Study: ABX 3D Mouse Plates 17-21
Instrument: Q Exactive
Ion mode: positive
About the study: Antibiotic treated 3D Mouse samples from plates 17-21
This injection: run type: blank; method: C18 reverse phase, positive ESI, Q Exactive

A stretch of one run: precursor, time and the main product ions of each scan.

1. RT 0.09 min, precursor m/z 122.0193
122.0193,100
72.9375,26
97.0077,17
90.9478,11
116.9664,6
78.9974,5
99.0031,5
62.9295,5
113.9636,4
104.0086,4
99.9479,3
55.9349,3
60.9869,2
80.9453,2
84.9595,1
108.9584,1
71.9296,1
80.9303,1
120.0236,1
89.9399,1
80.9929,1
103.9559,1
71.9403,1
85.9328,1
79.0542,1

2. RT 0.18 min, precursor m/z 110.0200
87.0042,100
77.9990,12
69.9343,10
96.0093,9
72.9376,8
88.0045,6
90.9478,5

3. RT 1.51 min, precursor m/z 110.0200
87.0042,100
77.9991,16
72.9374,11
69.9344,11
96.0095,7
88.0046,6
105.0035,6
90.9478,3

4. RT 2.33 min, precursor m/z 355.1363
355.1360,100
113.9638,45
131.9742,10
169.0658,8
95.0158,7
147.9115,6
167.2076,6

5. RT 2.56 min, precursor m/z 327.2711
95.0160,100
327.2731,33
77.0057,33
235.8959,8
263.8898,8
83.0856,5
129.0551,5
309.9116,4
174.0680,4
281.9029,4
186.2224,4
269.8775,4
70.1046,3
68.9369,3

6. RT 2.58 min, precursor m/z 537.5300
282.2788,100
299.3053,22
281.2948,21
283.2812,7

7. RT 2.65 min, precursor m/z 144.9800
121.9661,100
62.9295,17
103.9556,10
144.9821,3

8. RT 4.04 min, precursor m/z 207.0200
115.9642,100
133.9747,31
184.0016,19
115.8461,5

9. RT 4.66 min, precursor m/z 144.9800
121.9661,100
62.9295,17
103.9556,12
144.9823,4

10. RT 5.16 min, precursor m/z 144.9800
121.9661,100
62.9295,16
103.9556,11
144.9820,3

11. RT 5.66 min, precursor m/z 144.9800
121.9661,100
62.9295,19
103.9556,11
144.9821,4

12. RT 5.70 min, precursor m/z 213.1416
213.1418,100
145.0426,30
195.1319,21
197.1109,18
129.0480,10
158.0405,6
191.8616,5

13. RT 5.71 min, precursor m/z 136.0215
136.0216,100
108.0812,3
109.0759,3
94.0653,3
121.0891,3
70.9422,2
103.9838,2
53.0325,1
50.9211,1

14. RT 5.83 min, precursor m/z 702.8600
226.9516,100
184.0734,62
158.9640,57
90.9767,47
362.9266,11
86.0965,5
294.9385,3
446.2483,3
190.1674,3
88.9745,3
158.1943,3
121.0847,3
78.8846,2

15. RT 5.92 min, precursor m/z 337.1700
272.8658,100
290.8763,78
189.0058,77
218.8691,50
337.1703,50
232.8698,49
174.9902,34
225.0423,31
206.8908,30
188.8807,29
185.0108,14
203.0221,13
258.8644,13
59.9308,12
276.8731,12
303.8137,11
219.8698,11
140.9850,10
308.8993,10
239.0588,9
131.0005,9
170.9944,8
117.9594,8
213.1138,8
155.0006,7
209.0121,7

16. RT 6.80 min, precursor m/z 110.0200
87.0041,100
77.9989,18
69.9343,12
72.9374,10
96.0093,9
88.0042,8
90.9477,4
97.0095,3

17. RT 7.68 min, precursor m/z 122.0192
122.0192,100
97.0076,20
72.9374,19
90.9476,8
99.0033,5
116.9662,5
78.9973,5
62.9296,4
104.0087,4
60.9869,3
113.9636,3
80.9452,2
55.9348,2
99.9480,1
84.9598,1
71.9295,1
79.0180,1
80.9301,1
120.0236,1
108.9582,1
71.9405,1
80.9928,1
103.9566,1

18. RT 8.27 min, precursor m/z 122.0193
122.0193,100
97.0077,18
72.9374,14
90.9480,5
78.9974,5
99.0035,4
116.9663,4
104.0086,3
84.9599,3
62.9295,3
80.9452,3
113.9638,2
60.9870,2
55.9349,1
108.9585,1
120.0229,1
99.9480,1
100.0238,1
95.0491,1
71.9296,1
98.9558,1

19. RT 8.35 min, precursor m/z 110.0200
87.0041,100
77.9990,18
72.9374,9
96.0094,7
69.9346,6
88.0045,4

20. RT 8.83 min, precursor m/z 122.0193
122.0193,100
97.0077,23
72.9374,18
90.9477,6
116.9660,5
99.0033,4
78.9973,4
80.9453,3
104.0087,3
60.9869,3
62.9295,3
120.0239,2
84.9597,1
113.9636,1
80.9930,1
98.9558,1
71.9296,1
108.9581,1
55.9350,1
99.9480,1
80.9311,1

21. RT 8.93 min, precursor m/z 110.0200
87.0041,100
77.9990,17
69.9343,9
96.0094,8
88.0043,6
72.9374,5
97.0097,2

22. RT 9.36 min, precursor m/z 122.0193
122.0192,100
97.0077,18
72.9374,14
78.9972,4
90.9478,4
99.0034,4
104.0090,3
80.9451,3
116.9661,3
84.9598,3
60.9868,2
62.9296,2
99.9481,1
98.9555,1
55.9349,1
113.9637,1
120.0235,1
79.0545,1

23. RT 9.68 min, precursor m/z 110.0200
87.0042,100
77.9990,19
96.0093,12
69.9344,12
88.0045,9
72.9376,4
97.0098,3
79.0548,2
96.9178,2

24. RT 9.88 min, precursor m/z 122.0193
122.0192,100
97.0077,21
72.9375,10
79.0181,9
78.9972,4
99.0032,4
90.9477,4
88.0232,4
100.0242,3
116.9664,3
104.0086,2
80.9452,2
60.9869,2
95.0489,1
107.0731,1
99.9483,1
80.9305,1
62.9295,1
98.9413,1
120.0237,1
56.9653,1
70.0132,1

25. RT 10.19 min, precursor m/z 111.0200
87.0041,100
88.0043,100
97.0095,40
70.9421,32
89.0020,21
77.9990,15
88.9524,12
98.0072,8
96.0093,8
70.9581,4
69.9343,3
78.9990,3
72.9374,3

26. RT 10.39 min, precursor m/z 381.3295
381.3296,100
145.0429,23
129.0480,19
363.3183,6
121.1427,5
117.9953,5
86.8780,5

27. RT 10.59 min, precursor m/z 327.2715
95.0159,100
327.2730,29
77.0056,29
263.8907,13
147.1163,4
81.0699,3
83.0857,3
277.1196,3
93.0701,3
322.3213,3
69.0703,3
235.8961,3

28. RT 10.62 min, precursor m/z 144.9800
121.9662,100
62.9295,19
103.9556,10
144.9822,3

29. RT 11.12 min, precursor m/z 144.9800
121.9662,100
62.9295,20
103.9556,11
120.9650,4
144.9823,3
122.9640,2

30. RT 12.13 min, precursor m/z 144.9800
121.9661,100
62.9295,16
103.9556,12
144.9824,4

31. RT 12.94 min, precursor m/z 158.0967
158.0964,100
90.9766,13
117.9593,10
102.0918,9
119.9947,6
78.9159,5

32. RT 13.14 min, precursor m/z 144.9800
121.9662,100
62.9295,18
103.9557,10
144.9823,4

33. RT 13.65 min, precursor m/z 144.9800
121.9662,100
62.9295,17
103.9556,11
144.9820,3

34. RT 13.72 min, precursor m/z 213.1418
213.1418,100
145.0429,37
195.1314,31
129.0474,26
197.1105,6
179.1001,6
149.9397,4
97.8792,4
131.0266,4
192.8823,3
58.9223,2

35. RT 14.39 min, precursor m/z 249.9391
226.9544,100
208.9437,71
203.9386,66
226.9227,59
185.9276,36
224.9271,33
84.9598,17
192.9109,16
203.8811,9
225.8870,8
174.8998,6
227.9547,4

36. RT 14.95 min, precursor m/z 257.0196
111.0892,100
189.0325,28
252.8483,10
251.8873,9
115.9793,7
116.0601,6
55.9109,5

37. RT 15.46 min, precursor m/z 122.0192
122.0192,100
72.9374,27
97.0076,22
90.9477,12
116.9664,6
62.9294,5
99.0033,5
78.9972,4
113.9639,4
104.0084,4
60.9869,3
80.9453,3
84.9597,2
55.9348,2
99.9480,2
71.9405,1
108.9581,1
103.9555,1
98.9556,1
100.0241,1
80.9304,1
71.9293,1

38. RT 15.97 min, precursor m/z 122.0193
122.0193,100
97.0077,19
72.9374,10
78.9973,5
99.0034,4
90.9478,4
104.0086,3
116.9662,3
84.9600,3
62.9295,2
80.9453,2
60.9869,2
120.0235,1
113.9637,1
80.9930,1
99.9480,1
71.9296,1
